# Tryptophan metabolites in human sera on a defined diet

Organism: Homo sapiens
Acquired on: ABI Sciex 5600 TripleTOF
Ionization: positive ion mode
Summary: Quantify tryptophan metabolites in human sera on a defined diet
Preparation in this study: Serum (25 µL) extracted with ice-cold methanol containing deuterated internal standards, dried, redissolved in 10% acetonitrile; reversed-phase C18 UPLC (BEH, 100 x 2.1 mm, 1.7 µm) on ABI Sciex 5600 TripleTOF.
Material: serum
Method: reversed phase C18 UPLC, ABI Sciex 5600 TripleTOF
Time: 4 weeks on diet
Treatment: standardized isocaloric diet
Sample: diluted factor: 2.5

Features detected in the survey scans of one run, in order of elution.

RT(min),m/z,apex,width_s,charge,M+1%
2.30,71.053,3.6e1,21,-,-
2.34,101.068,1.7e2,21,-,-
2.34,140.001,1.0e2,18,-,-
2.34,87.950,8.5e1,23,-,-
2.34,82.019,7.3e1,32,-,-
2.38,70.070,5.4e1,85,-,-
2.38,116.117,4.6e1,25,-,-
2.42,247.155,3.7e2,18,-,-
2.42,118.096,3.4e2,30,-,-
2.42,167.086,2.4e2,14,-,-
2.42,194.137,1.7e2,25,-,-
2.42,110.069,1.6e2,28,-,-
2.42,202.973,1.6e2,32,-,-
2.42,107.959,1.6e2,16,-,-
2.42,218.010,1.4e2,9,-,-
2.42,210.094,1.3e2,28,-,-
2.42,185.003,1.2e2,23,-,-
2.42,110.018,1.2e2,25,-,-
2.42,200.092,1.2e2,14,-,-
2.42,144.972,1.1e2,18,-,-
2.42,125.996,8.4e1,18,-,-
2.42,138.105,8.2e1,11,-,-
2.42,177.001,7.6e1,25,-,-
2.42,108.089,6.8e1,30,-,-
2.42,153.105,6.5e1,32,-,-
2.42,218.891,4.5e1,21,-,-
2.42,81.039,3.9e1,37,-,-
2.46,353.356,2.6e2,25,-,-
2.46,186.975,2.5e2,28,-,-
2.46,203.073,2.2e2,14,-,-
2.46,157.981,1.9e2,28,-,-
2.46,141.001,1.3e2,16,-,-
2.46,96.051,1.2e2,25,-,-
2.46,171.014,8.9e1,30,-,-
2.46,139.124,7.8e1,53,-,-
2.46,163.956,5.6e1,23,-,-
2.46,111.973,5.1e1,37,-,-
2.46,188.074,4.9e1,16,-,-
2.46,84.088,4.6e1,25,-,-
2.46,246.889,4.3e1,18,-,-
2.49,129.065,1.9e2,18,-,-
2.49,156.981,1.9e2,32,-,-
2.49,131.130,8.7e1,41,-,-
2.49,101.949,6.8e1,41,-,-
2.49,190.126,4.6e1,9,-,-
2.53,275.918,9.1e1,18,-,-
2.53,191.958,8.4e1,18,-,-
2.53,160.977,5.6e1,18,-,-
2.53,68.999,3.9e1,39,-,-
2.57,202.126,1.1e2,23,-,-
2.57,113.117,9.9e1,18,-,-
2.57,158.018,7.5e1,46,-,-
2.57,188.110,7.0e1,23,-,-
2.57,83.067,6.9e1,25,-,-
2.57,104.018,6.9e1,39,-,-
2.57,186.130,6.1e1,16,-,-
2.57,163.091,5.4e1,34,-,-
2.57,118.947,4.2e1,23,-,-
2.57,105.079,4.0e1,16,-,-
2.57,140.973,3.2e1,23,-,-
2.61,185.100,3.2e2,18,-,-
2.61,236.963,1.7e2,23,-,-
2.61,98.068,1.1e2,12,-,-
2.61,218.131,8.4e1,21,-,-
2.61,124.052,6.7e1,14,-,-
2.61,184.114,6.0e1,30,-,-
2.61,84.003,5.6e1,30,-,-
2.61,137.144,4.6e1,16,-,-
2.61,55.058,4.1e1,14,-,-
2.65,352.353,7.4e2,9,-,-
2.65,145.943,4.8e2,28,-,-
2.65,262.066,4.8e2,11,-,-
2.65,195.933,3.6e2,28,-,-
2.65,313.179,2.4e2,25,-,-
2.65,145.063,2.0e2,28,-,-
2.65,195.140,1.8e2,18,-,-
2.65,146.131,1.5e2,14,-,-
2.65,122.975,1.0e2,7,-,-
2.65,129.982,1.0e2,30,-,-
2.65,371.358,1.0e2,23,-,-
2.65,104.079,9.2e1,25,-,-
2.65,125.070,8.2e1,25,-,-
2.65,143.121,7.9e1,34,-,-
2.65,241.909,7.8e1,18,-,-
2.65,83.947,7.3e1,18,-,-
2.65,132.014,7.3e1,16,-,-
2.65,180.082,6.3e1,18,-,-
2.65,116.985,5.8e1,25,-,-
2.65,113.142,5.7e1,21,-,-
2.65,123.127,5.2e1,23,-,-
2.65,223.930,5.0e1,18,-,-
2.65,114.064,5.0e1,18,-,-
2.65,124.088,4.5e1,11,-,-
2.65,70.996,4.1e1,14,-,-
2.69,139.088,1.9e2,9,-,-
2.69,175.994,1.6e2,44,-,-
2.69,182.100,9.8e1,64,-,-
2.69,369.395,9.6e1,23,-,-
2.69,140.084,9.0e1,28,-,-
2.69,111.089,5.9e1,44,-,-
